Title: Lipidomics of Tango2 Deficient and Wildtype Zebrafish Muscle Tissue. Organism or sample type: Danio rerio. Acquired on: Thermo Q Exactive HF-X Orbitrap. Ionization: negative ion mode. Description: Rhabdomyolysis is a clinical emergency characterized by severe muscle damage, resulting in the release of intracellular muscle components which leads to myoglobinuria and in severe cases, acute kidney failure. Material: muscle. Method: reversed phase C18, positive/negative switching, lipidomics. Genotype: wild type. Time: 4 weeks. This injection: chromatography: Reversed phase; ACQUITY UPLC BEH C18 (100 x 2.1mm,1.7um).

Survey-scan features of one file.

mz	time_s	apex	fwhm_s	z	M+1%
267.8480	14	3.1e5	8	-	-
861.6257	15	3.2e5	11	-	-
440.9967	15	2.8e5	14	-	-
599.0512	17	1.9e5	10	-	-
839.0901	18	2.0e5	27	-	-
432.0177	20	1.6e5	28	-	-
862.5841	24	7.3e5	8	-	-
861.5963	24	2.3e5	8	-	-
862.6350	25	6.9e5	8	-	-
218.9148	25	2.8e5	14	-	-
337.2056	25	2.2e5	31	-	-
1075.0774	27	2.9e5	50	-	-
793.0649	27	2.2e5	14	-	-
248.9958	27	1.9e5	17	-	-
415.0166	27	1.9e5	17	-	-
441.2527	27	1.5e5	20	-	-
539.7881	30	1.6e5	17	-	-
501.0153	32	2.7e5	36	-	-
863.5058	34	7.7e5	14	-	-
218.9094	34	6.3e5	16	-	-
906.1906	35	2.5e5	32	-	-
863.6124	38	4.3e5	21	-	-
341.0027	38	1.7e5	16	-	-
521.0212	40	2.5e5	20	-	-
861.6009	41	2.9e5	10	-	-
267.8481	42	2.0e5	34	-	-
332.9970	44	1.9e5	17	-	-
245.0795	45	2.9e5	45	-	-
895.1357	45	2.5e5	36	-	-
229.9206	45	2.5e5	41	-	-
813.0727	45	2.4e5	40	-	-
405.0156	45	1.6e5	17	-	-
320.9966	45	1.5e5	10	-	-
471.0243	47	2.4e5	23	-	-
1666.9665	47	2.1e5	30	-	-
1466.9764	47	1.8e5	5	-	-
491.0481	47	1.6e5	14	-	-
861.0552	52	2.8e5	56	-	-
203.8317	52	2.3e5	28	-	-
539.0309	52	1.9e5	6	-	-
610.0370	52	1.6e5	8	-	-
863.5413	54	1.1e6	8	1	37
337.2057	54	1.8e5	12	-	-
440.9963	55	2.1e5	28	-	-
249.9780	57	2.2e5	14	-	-
1566.9684	58	2.7e5	21	-	-
385.0091	58	1.8e5	12	-	-
1007.2633	59	2.7e5	19	-	-
878.0785	59	2.7e5	30	-	-
217.8500	61	2.4e5	59	-	-
680.0289	61	2.2e5	7	-	-
303.9391	61	1.9e5	17	-	-
863.5309	62	1.1e6	9	-	-
420.9903	62	2.1e5	38	-	-
207.8367	65	2.5e6	5	-	-
209.8338	65	9.3e5	5	-	-
205.8396	66	2.5e6	5	-	-
527.2704	68	2.3e6	8	-	-
242.0800	68	1.5e6	9	-	-
429.1269	68	1.4e6	6	-	-
531.0871	69	2.9e6	10	-	-
1180.6895	69	2.9e6	4	-	-
531.5299	69	2.9e6	6	1	35
1194.6811	69	2.8e6	5	1	60
649.2162	69	2.5e6	5	-	-
234.0635	69	2.5e6	6	-	-
648.3805	69	2.4e6	5	1	43
656.3172	69	2.1e6	5	-	-
470.2628	69	1.8e6	6	-	-
335.0614	69	1.6e6	8	-	-
788.4053	69	1.3e6	5	-	-
514.2871	69	1.2e6	6	-	-
791.3827	69	1.0e6	8	-	-
218.1035	69	9.3e5	10	-	-
587.2446	69	9.2e5	5	-	-
243.0623	69	5.8e5	8	-	-
583.3482	70	3.0e6	6	-	-
683.2500	70	2.9e6	5	1	40
837.3398	70	2.6e6	6	-	-
553.2838	70	1.9e6	6	-	-
218.9067	70	1.7e6	6	-	-
681.2988	70	1.4e6	4	-	-
498.2910	70	1.3e6	6	-	-
236.0789	70	1.0e6	9	-	-
420.1259	70	9.0e5	5	-	-
569.2572	70	7.6e5	11	-	-
481.2300	70	6.8e5	17	-	-
539.2710	70	5.8e5	17	-	-
523.2775	71	1.2e6	16	-	-
407.1929	71	1.1e6	15	-	-
653.3406	71	7.0e5	12	-	-
549.2180	71	5.8e5	8	-	-
519.2454	71	5.6e5	14	-	-
287.1140	71	4.4e5	15	-	-
391.1985	73	2.3e6	13	-	-
465.2347	73	1.4e6	16	-	-
357.1929	73	1.4e6	16	-	-
415.2345	73	1.3e6	14	-	-
405.2137	73	1.3e6	12	-	-
299.1505	73	1.2e6	16	-	-
503.2877	73	1.2e6	12	-	-
329.1609	73	1.1e6	15	-	-
345.1558	73	1.1e6	15	-	-
521.2619	73	1.1e6	14	-	-
507.2819	73	1.0e6	12	-	-
699.2243	73	9.7e5	7	-	-
315.1453	73	9.4e5	11	-	-
487.2560	73	9.3e5	14	-	-
477.2351	73	9.0e5	16	-	-
491.2515	73	9.0e5	15	-	-
241.1082	73	9.0e5	11	-	-
347.1716	73	8.9e5	14	-	-
924.4055	73	8.7e5	8	-	-
246.1500	73	8.3e5	11	-	-
413.2188	73	8.2e5	12	-	-
567.3038	73	8.1e5	15	-	-
463.2559	73	7.9e5	11	-	-
577.3249	73	7.8e5	11	-	-
419.1931	73	7.5e5	16	-	-
623.2948	73	7.3e5	5	-	-
609.3146	73	7.3e5	9	-	-
421.2089	73	7.2e5	16	-	-
545.3168	73	7.1e5	5	-	-
501.2716	73	7.0e5	12	-	-
357.2148	73	7.0e5	14	-	-
639.3619	73	6.9e5	11	-	-
300.1928	73	6.9e5	9	-	-
577.2883	73	6.7e5	14	-	-
537.2930	73	6.1e5	8	-	-
437.2399	73	6.0e5	12	-	-
549.2552	73	5.8e5	9	-	-
638.4270	73	5.7e5	16	-	-
677.3043	73	5.7e5	11	-	-
665.3397	73	5.6e5	14	-	-
493.2311	73	5.3e5	16	-	-
651.3609	73	5.1e5	14	-	-
297.1344	73	4.9e5	11	-	-
405.1774	73	4.7e5	12	-	-
349.1875	73	4.6e5	14	-	-
489.2720	74	1.9e6	14	-	-
649.1272	74	1.9e6	7	-	-
447.2248	74	1.8e6	13	1	27
643.3159	74	1.6e6	11	1	32
505.2671	74	1.6e6	12	-	-
373.1879	74	1.6e6	14	-	-
563.3086	74	1.4e6	12	1	38
403.1980	74	1.3e6	14	-	-
461.2403	74	1.3e6	15	1	21
449.2404	74	1.3e6	14	-	-
387.2034	74	1.3e6	14	-	-
579.3040	74	1.2e6	14	1	50
333.1560	74	1.2e6	15	-	-
511.2754	74	1.1e6	9	-	-
389.1826	74	1.1e6	15	-	-
445.2450	74	1.1e6	12	-	-
583.2955	74	1.1e6	8	-	-
637.3461	74	8.9e5	15	-	-
565.3244	74	8.9e5	15	-	-
623.3659	74	8.7e5	10	-	-
621.3513	74	8.5e5	12	-	-
517.2662	74	8.5e5	15	-	-
429.2501	74	8.4e5	11	-	-
535.3108	74	8.2e5	12	-	-
605.3201	74	8.2e5	8	-	-
359.1715	74	8.1e5	11	-	-
443.2293	74	8.1e5	15	-	-
495.2818	74	8.1e5	11	-	-
385.1875	74	8.0e5	7	-	-
375.2030	74	7.9e5	14	-	-
595.2991	74	7.7e5	12	-	-
491.2872	74	7.7e5	12	-	-
609.3508	74	7.6e5	12	-	-
591.3035	74	7.6e5	9	-	-
499.2926	74	7.5e5	12	-	-
373.2235	74	7.5e5	11	-	-
459.2246	74	7.3e5	12	-	-
435.2246	74	7.3e5	13	-	-
355.1767	74	7.2e5	15	-	-
549.2927	74	7.2e5	15	-	-
429.2133	74	7.2e5	15	-	-
331.1764	74	7.0e5	15	-	-
549.3296	74	7.0e5	12	-	-
477.2714	74	6.8e5	12	-	-
801.4565	74	6.6e5	12	-	-
603.3407	74	6.5e5	12	-	-
607.3351	74	6.5e5	12	-	-
677.3775	74	6.5e5	8	-	-
445.2089	74	6.4e5	14	-	-
625.3453	74	6.3e5	12	-	-
551.2716	74	6.0e5	12	-	-
649.3090	74	5.9e5	11	-	-
750.3311	74	5.6e5	8	-	-
419.2296	74	5.5e5	12	-	-
333.1923	74	5.5e5	11	-	-
417.2498	74	5.5e5	14	-	-
693.3731	74	5.4e5	8	-	-
351.0352	74	5.4e5	8	-	-
269.1397	74	5.4e5	15	-	-
507.2458	74	5.3e5	14	-	-
453.2351	74	5.0e5	11	-	-
457.2453	74	5.0e5	11	-	-
509.2968	74	4.9e5	11	-	-
553.3237	74	4.9e5	10	-	-
271.1189	74	4.9e5	12	-	-
475.2193	74	4.7e5	11	-	-
755.4092	74	4.7e5	15	-	-
639.3241	74	4.6e5	10	-	-
695.3521	74	4.4e5	12	-	-
603.3045	74	4.2e5	9	-	-
441.2137	74	4.0e5	10	-	-
361.1871	74	4.0e5	10	-	-
371.2307	74	3.8e5	11	-	-
242.1766	75	2.2e6	11	-	-
447.1352	75	2.1e6	5	-	-
431.2295	75	1.8e6	14	-	-
317.1607	75	1.2e6	14	-	-
273.1346	75	1.1e6	12	-	-
463.2199	75	1.1e6	12	-	-
473.2767	75	1.1e6	15	-	-
259.1189	75	1.0e6	15	-	-
547.3144	75	1.0e6	12	-	-
581.3189	75	9.9e5	12	-	-
493.2662	75	8.7e5	12	-	-
535.2775	75	8.5e5	12	-	-
369.1924	75	8.1e5	9	-	-
257.1395	75	8.0e5	12	-	-
417.2137	75	8.0e5	15	-	-
371.2081	75	7.7e5	14	-	-
635.3310	75	7.6e5	9	-	-
623.3305	75	7.5e5	12	-	-
243.1239	75	7.4e5	11	-	-
475.2567	75	7.3e5	14	-	-
565.2879	75	7.3e5	12	-	-
575.3092	75	7.0e5	12	-	-
479.2503	75	7.0e5	14	-	-
315.1816	75	6.5e5	12	-	-
663.3974	75	6.0e5	11	-	-
569.3180	75	5.6e5	7	-	-
723.4195	75	5.5e5	9	-	-
447.2606	75	5.5e5	12	-	-
587.3445	75	5.3e5	12	-	-
547.2769	75	5.2e5	15	-	-
635.3663	75	5.1e5	10	-	-
607.2973	75	5.1e5	14	-	-
415.1978	75	4.9e5	11	-	-
521.2975	75	4.4e5	11	-	-
573.3307	75	4.2e5	5	-	-
505.2307	75	4.1e5	11	-	-
499.3285	75	4.1e5	20	-	-
647.3310	75	4.0e5	12	-	-
215.0924	75	3.6e5	17	-	-
451.2183	75	3.2e5	11	-	-
659.2888	77	1.8e6	11	1	42
619.3359	77	8.9e5	12	-	-
433.2447	77	8.3e5	14	-	-
561.2929	77	7.6e5	15	-	-
389.2191	77	7.3e5	11	-	-
433.2084	77	6.9e5	16	-	-
537.2561	77	6.6e5	14	-	-
459.2611	77	6.6e5	12	-	-
313.1660	77	6.5e5	10	-	-
509.2610	77	6.2e5	11	-	-
695.3883	77	5.8e5	14	-	-
455.2660	77	5.8e5	11	-	-
591.3396	77	5.6e5	8	-	-
633.2573	77	5.5e5	11	-	-
647.3675	77	5.3e5	8	-	-
283.1553	77	5.2e5	11	-	-
473.2402	77	5.1e5	14	-	-
661.3823	77	5.1e5	12	-	-
679.3569	77	5.0e5	11	-	-
737.3992	77	4.9e5	8	-	-
587.3087	77	4.7e5	11	-	-
375.1666	77	4.6e5	11	-	-
663.3615	77	4.6e5	12	-	-
431.2654	77	4.5e5	14	-	-
449.2039	77	4.3e5	8	-	-
358.1961	77	4.1e5	10	-	-
467.2500	77	3.7e5	8	-	-
589.2859	77	3.5e5	11	-	-
401.2553	77	3.5e5	17	-	-
689.4147	77	3.2e5	11	-	-
499.2564	77	2.8e5	10	-	-
218.9026	78	2.0e6	19	-	-
269.1219	78	9.5e5	7	-	-
551.3086	78	8.9e5	12	-	-
503.2513	78	7.5e5	14	-	-
399.2392	78	7.1e5	12	-	-
665.3773	78	6.6e5	11	-	-
457.2817	78	5.9e5	14	-	-
343.2127	78	5.9e5	17	-	-
575.3454	78	5.7e5	10	-	-
681.3717	78	5.6e5	12	-	-
597.3138	78	5.6e5	14	-	-
371.1715	78	5.4e5	12	-	-
227.1289	78	5.3e5	11	-	-
443.2657	78	4.4e5	14	-	-
571.3504	78	4.3e5	15	-	-
419.2661	78	4.1e5	10	-	-
637.3098	78	4.0e5	11	-	-
379.1981	78	3.9e5	12	-	-
416.2380	78	3.6e5	11	-	-
703.4290	78	3.5e5	7	-	-
407.2294	78	3.5e5	12	-	-
517.3382	78	2.3e5	15	-	-
863.5418	80	9.9e5	13	-	-
519.2820	80	9.9e5	14	-	-
862.6304	80	7.0e5	5	-	-
285.1709	80	6.8e5	12	-	-
471.2612	80	6.7e5	19	-	-
215.1282	80	6.3e5	5	-	-
401.2189	80	5.9e5	11	-	-
241.1446	80	5.5e5	11	-	-
487.2921	80	5.4e5	14	-	-
435.2606	80	5.3e5	8	-	-
325.2023	80	5.0e5	17	-	-
343.1768	80	4.6e5	14	-	-
501.2352	80	4.1e5	8	-	-
385.2238	80	4.0e5	12	-	-
339.1817	80	3.9e5	12	-	-
471.2971	80	3.7e5	15	-	-
543.3199	80	3.2e5	10	-	-
571.3141	80	3.1e5	14	-	-
299.1868	81	1.0e6	15	-	-
357.2284	81	7.2e5	12	-	-
359.2081	81	5.3e5	11	-	-
383.2445	81	5.0e5	17	-	-
559.3137	81	4.9e5	11	-	-
301.1660	81	4.8e5	14	-	-
413.2553	81	4.3e5	17	-	-
283.1374	81	4.2e5	5	-	-
479.2142	81	3.8e5	7	-	-
331.1402	81	3.5e5	12	-	-
607.3719	81	3.5e5	11	-	-
309.2075	81	3.4e5	15	-	-
493.3030	81	3.0e5	10	-	-
275.1506	81	2.8e5	10	-	-
311.1865	81	2.8e5	12	-	-
541.3396	81	2.7e5	16	-	-
203.0561	82	1.4e6	19	-	-
269.1764	82	1.1e6	15	-	-
341.1971	82	8.0e5	15	-	-
213.1497	82	7.2e5	14	-	-
355.2129	82	6.4e5	12	-	-
339.2179	82	4.9e5	14	-	-
485.3119	82	4.2e5	15	-	-
253.1811	82	3.9e5	23	-	-
415.2706	82	3.3e5	18	-	-
411.2759	82	3.3e5	27	-	-
353.2337	82	3.1e5	18	-	-
427.2708	82	3.0e5	13	-	-
218.9088	84	9.8e5	16	-	-
225.1496	84	4.9e5	17	-	-
447.1669	84	3.5e5	8	-	-
863.5110	85	9.3e5	13	1	35
327.2180	85	5.9e5	18	-	-
443.3022	85	3.9e5	13	-	-
579.2027	85	3.3e5	10	-	-
209.1548	86	2.5e6	13	1	20
341.2340	86	1.0e6	21	1	29
253.1450	86	1.0e6	11	-	-
271.1919	86	5.8e5	15	-	-
297.2072	86	4.4e5	17	-	-
385.2602	86	4.3e5	18	-	-
227.1653	86	4.2e5	11	-	-
441.2863	86	4.1e5	15	-	-
371.2445	86	3.3e5	14	-	-
555.3551	86	2.8e5	13	-	-
301.2023	86	2.5e5	14	-	-
241.1812	86	1.8e5	11	-	-
243.1605	88	1.1e6	13	-	-
374.2454	88	4.1e5	14	-	-
329.2339	88	2.1e5	20	-	-
365.0034	88	1.7e5	9	-	-
397.2600	89	5.2e5	23	-	-
262.0750	89	4.4e5	10	-	-
457.3182	89	2.9e5	11	-	-
413.2919	89	2.8e5	24	-	-
351.2544	89	2.3e5	19	-	-
473.3131	89	2.2e5	9	-	-
315.2178	89	2.1e5	9	-	-
332.9973	89	1.9e5	21	-	-
283.1920	91	7.8e5	21	-	-
257.1760	91	4.6e5	17	-	-
355.2495	91	4.3e5	26	-	-
267.1968	91	2.5e5	14	-	-
331.1140	91	2.4e5	26	-	-
344.1908	91	2.1e5	10	-	-
367.2494	92	5.6e5	24	-	-
399.2756	92	5.0e5	25	-	-
475.2107	92	3.2e5	12	-	-
497.3495	92	3.1e5	21	-	-
342.1752	94	9.0e5	10	-	-
895.1370	94	3.0e5	25	-	-
565.2230	94	2.2e5	19	-	-
218.9800	94	1.7e5	19	-	-
395.0108	94	1.5e5	13	-	-
311.2234	95	9.9e5	24	1	22
218.9013	95	6.0e5	27	-	-
837.0919	95	3.0e5	19	-	-
